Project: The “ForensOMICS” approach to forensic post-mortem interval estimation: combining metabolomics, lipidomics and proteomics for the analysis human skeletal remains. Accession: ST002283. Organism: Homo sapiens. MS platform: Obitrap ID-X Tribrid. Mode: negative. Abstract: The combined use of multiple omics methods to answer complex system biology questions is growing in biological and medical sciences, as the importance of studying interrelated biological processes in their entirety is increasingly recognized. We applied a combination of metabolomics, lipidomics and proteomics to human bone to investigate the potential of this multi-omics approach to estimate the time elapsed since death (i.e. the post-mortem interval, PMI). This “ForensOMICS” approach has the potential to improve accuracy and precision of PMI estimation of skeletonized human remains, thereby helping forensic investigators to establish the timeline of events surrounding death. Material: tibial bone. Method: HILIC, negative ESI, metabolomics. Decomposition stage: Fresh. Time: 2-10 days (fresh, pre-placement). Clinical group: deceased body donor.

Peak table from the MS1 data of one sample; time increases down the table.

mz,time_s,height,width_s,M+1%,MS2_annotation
1016.721,532,9.3e5,5,64,C55H102NO15-
1084.708,532,2.2e5,5,67,C56H103NNaO17-
682.596,532,1.9e5,5,49,
520.908,532,1.6e5,33,-,
609.555,533,5.2e5,5,37,
599.526,533,1.9e5,5,44,
367.242,534,4.5e5,37,20,
990.706,535,7.5e5,5,59,
582.878,535,1.9e5,33,-,
1058.693,535,1.5e5,5,59,
614.526,537,1.9e5,4,35,
624.555,538,5.3e5,5,42,C38H74NO5-
847.644,539,7.4e5,5,50,
1061.633,539,3.7e5,5,54,
874.662,539,1.7e5,5,72,
983.617,539,1.6e5,6,54,
857.672,540,2.3e7,5,53,C48H94N2O8P-
925.659,540,3.5e6,5,55,
993.646,540,9.7e5,6,57,
987.629,540,5.2e5,5,59,
797.647,540,4.3e5,5,50,
915.630,540,3.0e5,5,61,
1055.616,540,2.5e5,6,66,
676.586,540,2.7e5,6,50,C42H78NO5-
772.483,541,6.3e5,30,-,
774.485,541,1.8e5,31,40,
761.570,541,1.6e5,5,63,
743.581,542,5.1e5,6,51,
650.571,542,1.6e5,6,38,
831.657,543,1.5e7,6,52,
899.644,543,2.3e6,5,53,
821.628,543,4.9e5,5,46,
771.631,543,3.6e5,5,41,
889.615,543,1.9e5,6,54,
967.630,543,6.2e5,6,52,
961.613,543,3.2e5,6,54,
769.620,543,2.1e5,6,49,
1029.600,543,1.9e5,6,60,
841.638,543,1.6e5,5,60,
883.687,543,1.6e5,6,57,
1035.618,544,2.3e5,6,60,
746.520,545,2.8e5,4,49,
951.746,549,7.4e5,7,59,
655.505,549,3.3e5,6,51,
967.740,549,2.9e5,18,-,
841.638,549,1.9e5,5,72,
683.526,549,1.9e5,6,30,
665.534,550,3.1e5,4,39,
405.266,551,4.4e5,11,27,
867.653,551,3.4e5,5,63,
993.756,551,3.2e5,14,73,
968.743,551,1.9e5,19,47,
683.421,551,4.3e5,73,56,
773.485,551,3.9e5,30,-,
807.623,551,3.5e5,23,31,
871.687,551,3.5e5,5,61,SM 43:2;O2; C48H95N2O6P [M+HCOO]-
709.541,551,2.9e5,5,46,
844.639,551,2.2e5,5,48,
854.669,552,9.9e5,5,53,C49H92NO10-
922.656,552,1.7e5,5,61,C50H93NNaO12-
859.687,554,1.5e6,6,49,
927.675,554,2.6e5,6,57,C49H97N2NaO10P-
828.654,554,1.1e6,5,55,
896.641,554,2.2e5,5,55,
818.625,555,2.5e5,5,48,
833.672,557,1.1e6,5,52,SM 40:0;O2; C45H93N2O6P [M+HCOO]-
977.762,557,1.0e6,14,69,
622.576,557,6.7e5,5,48,
901.660,557,2.1e5,5,48,C47H95N2NaO10P-
655.561,558,9.8e5,10,-,
638.570,558,5.3e6,5,44,
628.542,558,1.8e6,5,43,
706.558,559,3.0e5,5,36,
752.547,559,2.2e5,5,-,
690.602,560,9.8e6,5,48,C43H80NO5-
680.573,560,3.1e6,6,55,
707.592,560,1.2e6,6,45,
758.589,560,5.5e5,5,56,C44H81NNaO7-
804.579,560,3.6e5,6,55,
674.607,560,1.9e5,6,48,
1180.789,560,2.8e5,6,70,
729.613,560,1.8e5,6,48,
664.586,562,4.7e6,5,46,C41H78NO5-
845.672,562,3.5e6,5,50,C46H93N2O6P [M+HCOO]-
654.557,562,1.6e6,5,-,
913.659,562,6.1e5,5,52,C48H95N2NaO10P-
656.559,562,5.4e5,10,41,
778.563,562,1.6e5,5,73,
732.574,563,2.7e5,6,66,C42H79NNaO7-
981.646,563,2.0e5,5,60,
527.445,568,1.8e7,5,38,C35H59O3-
520.908,568,1.6e5,31,-,
446.904,568,2.9e5,33,-,
514.891,568,2.7e5,31,-,
508.874,568,1.5e5,32,-,
452.921,569,2.2e5,32,-,
1018.737,572,1.2e6,5,61,C55H104NO15-
710.628,572,1.0e6,5,44,C43H84NO6-
640.586,572,4.0e5,4,39,C39H78NO5-
700.599,572,3.9e5,5,57,
1086.724,572,2.7e5,5,66,C56H105NNaO17-
1008.708,572,1.5e5,5,60,
842.669,573,4.1e5,5,58,C48H92NO10-
684.612,574,2.0e5,5,45,C41H82NO6-
678.601,575,2.1e6,5,47,C42H80NO5-
637.587,575,3.6e5,5,31,
668.573,575,8.7e5,5,51,
695.592,575,3.1e5,6,57,
929.704,575,2.5e5,7,62,
582.878,576,1.7e5,32,-,
885.703,577,3.2e5,5,57,
956.723,577,1.7e5,18,-,
642.557,578,6.2e5,4,43,
682.594,578,1.7e5,7,46,
652.586,578,1.8e6,5,43,
991.778,579,1.5e5,13,76,
859.688,580,1.9e7,5,53,SM 42:1;O2; C47H95N2O6P [M+HCOO]-
927.675,580,3.1e6,6,54,C49H97N2NaO10P-
995.662,580,9.3e5,6,55,
1063.649,580,3.2e5,7,56,
917.646,580,3.2e5,6,64,
955.720,580,2.7e5,18,-,
985.633,580,1.7e5,7,53,
730.525,580,1.7e5,5,51,
1131.636,580,1.6e5,7,48,
849.659,580,6.0e5,6,56,
989.644,580,4.2e5,6,61,
799.663,580,3.0e5,6,57,
1057.632,582,2.8e5,6,47,
979.777,582,1.6e5,8,62,
771.636,583,2.1e5,5,47,
691.534,589,4.6e5,128,-,
846.656,589,3.0e5,4,59,
856.685,590,1.3e6,5,56,C49H94NO10-
924.672,590,2.6e5,5,61,C50H95NNaO12-
873.703,591,2.8e5,5,48,
676.623,592,2.7e6,5,53,
822.574,592,1.9e5,5,49,
692.618,592,3.8e7,5,48,C43H82NO5-
682.589,592,7.7e6,5,46,
709.607,592,2.8e6,5,47,
760.605,592,1.9e6,5,54,
806.594,592,6.2e5,5,60,
731.628,592,3.9e5,5,51,
828.591,592,2.2e5,5,50,
750.575,592,1.7e5,5,51,
758.594,592,1.7e5,5,41,
861.703,593,5.5e5,6,57,SM 42:0;O2; C47H97N2O6P [M+HCOO]-
646.610,593,2.5e5,5,54,
786.626,593,1.7e5,6,51,
640.579,594,2.4e5,5,44,
650.607,594,2.9e6,5,43,
666.602,596,2.3e7,5,45,C41H80NO5-
656.574,596,4.7e6,5,46,
734.589,596,1.2e6,5,45,
780.578,596,5.3e5,5,56,
718.633,596,2.6e5,7,53,
705.612,596,2.4e5,5,37,
620.595,596,1.7e5,5,36,
1035.804,596,1.6e5,17,-,
905.704,598,3.5e5,11,65,
931.721,601,1.4e6,10,61,
921.696,601,4.1e5,10,69,
947.707,602,3.7e5,10,83,
957.736,603,1.7e6,10,65,
706.633,603,9.4e5,5,49,
696.604,603,2.7e5,5,-,
993.793,603,1.8e5,14,62,
405.266,604,5.3e5,15,-,
1019.809,604,2.5e5,13,68,
755.460,604,1.9e5,75,60,
694.633,605,1.4e6,5,47,C43H84NO5-
684.604,605,3.1e5,5,-,
960.750,606,1.5e5,12,-,
685.608,606,2.0e5,7,-,
658.589,607,2.4e5,5,47,
668.618,608,8.9e5,5,46,C41H82NO5-
712.643,609,3.8e5,5,47,C42H85NO4 [M+HCOO]-
664.623,611,4.8e5,4,46,
710.628,611,4.2e5,4,47,C43H84NO6-
700.599,611,1.6e5,4,46,
697.607,612,8.2e5,5,46,
680.617,612,7.9e6,5,46,C42H82NO5-
670.589,612,2.6e6,5,46,
748.604,612,3.9e5,5,53,C43H83NNaO7-
794.595,612,2.2e5,5,-,
887.719,614,1.9e5,6,55,SM 44:1;O2; C49H99N2O6P [M+HCOO]-
981.735,616,2.4e5,27,74,
559.344,618,1.7e5,32,-,
369.239,619,1.6e5,27,-,
676.622,619,1.8e5,5,47,
923.708,624,5.5e5,8,61,
682.633,624,1.9e5,5,57,
933.736,624,2.1e6,9,62,
720.649,624,8.4e5,5,52,C45H86NO5-
710.620,624,2.0e5,4,-,
949.723,625,5.8e5,9,79,
976.742,625,1.6e5,9,72,
959.751,626,3.0e6,9,62,
652.623,626,2.4e5,4,42,
983.751,627,4.2e5,20,73,
1009.766,627,1.6e5,13,65,
668.610,627,2.1e5,5,49,
678.639,628,4.5e6,5,47,
830.607,628,1.8e5,5,54,
694.633,628,4.0e7,5,50,C43H84NO5-
762.620,628,1.7e6,5,49,C44H85NNaO7-
711.623,628,1.7e6,5,47,
763.574,628,1.3e6,97,61,
733.644,628,2.7e5,5,52,
837.614,628,2.3e5,149,-,
824.590,628,2.0e5,5,55,
788.641,628,1.7e5,5,54,
752.591,628,1.6e5,5,37,
684.605,629,5.6e6,5,47,
805.621,629,1.7e6,123,66,
808.612,629,5.8e5,5,62,
648.625,629,3.5e5,4,35,
954.649,629,1.6e5,104,-,
677.549,632,2.9e5,5,51,
907.716,633,2.1e5,20,66,
943.757,634,1.6e5,10,64,
709.652,638,5.3e5,5,30,
985.764,639,2.1e5,32,61,
696.648,639,1.0e6,5,44,C43H86NO5-
686.620,639,3.1e5,5,47,
708.649,643,1.0e6,6,-,
698.620,643,4.2e5,5,49,
559.344,643,1.9e5,84,-,
831.561,646,2.2e5,77,-,
951.739,650,2.0e5,12,-,
961.767,651,5.4e5,11,71,
753.545,652,3.2e5,43,64,
680.654,657,3.7e5,5,45,
722.664,658,8.2e5,5,49,C44H87NO3 [M+HCOO]-
712.635,658,4.0e5,4,49,
873.607,678,2.9e5,53,69,
367.242,679,5.6e5,80,24,
481.329,679,2.2e5,79,-,
846.752,679,2.4e5,6,60,
795.592,682,5.2e5,53,63,
514.891,682,2.9e5,158,-,
446.904,689,3.2e5,161,-,
452.921,691,2.0e5,160,-,
822.752,694,1.6e5,5,53,
848.767,694,3.2e5,5,59,
836.615,700,5.0e5,152,-,
868.633,705,1.9e5,20,-,
867.631,707,2.6e5,20,-,
369.239,707,2.1e5,82,-,
869.630,707,1.8e5,17,-,
582.878,709,2.0e5,132,-,
576.861,712,1.5e5,132,-,
508.874,713,1.6e5,159,11,
582.878,730,2.0e5,19,-,
835.613,736,7.1e5,149,-,
481.329,737,1.9e5,16,37,
368.888,738,1.6e5,112,-,
867.631,739,2.3e5,16,77,
405.266,743,5.5e5,10,26,
576.861,754,1.5e5,19,-,
452.921,759,2.1e5,22,-,
446.904,761,3.2e5,22,-,
514.891,762,2.7e5,21,-,
367.242,762,5.6e5,19,22,
877.659,764,1.7e6,169,74,
880.662,764,2.3e5,129,-,
559.344,764,1.8e5,18,39,
909.677,764,1.7e5,15,-,
867.631,765,3.3e5,9,63,
481.329,765,2.1e5,16,-,
368.888,765,1.5e5,22,-,
879.661,766,5.7e5,110,-,
582.878,767,1.8e5,19,-,
867.631,784,2.9e5,14,63,
869.630,786,1.9e5,13,53,
910.680,795,1.6e5,19,91,
919.706,808,1.1e6,80,-,
921.708,808,4.5e5,57,-,
920.709,814,8.6e5,56,-,
922.709,814,2.0e5,54,-,
909.677,816,2.3e5,25,75,
911.677,820,1.6e5,25,-,
977.757,825,1.7e5,60,-,
987.786,835,2.4e5,61,-,
988.789,838,1.9e5,62,-,
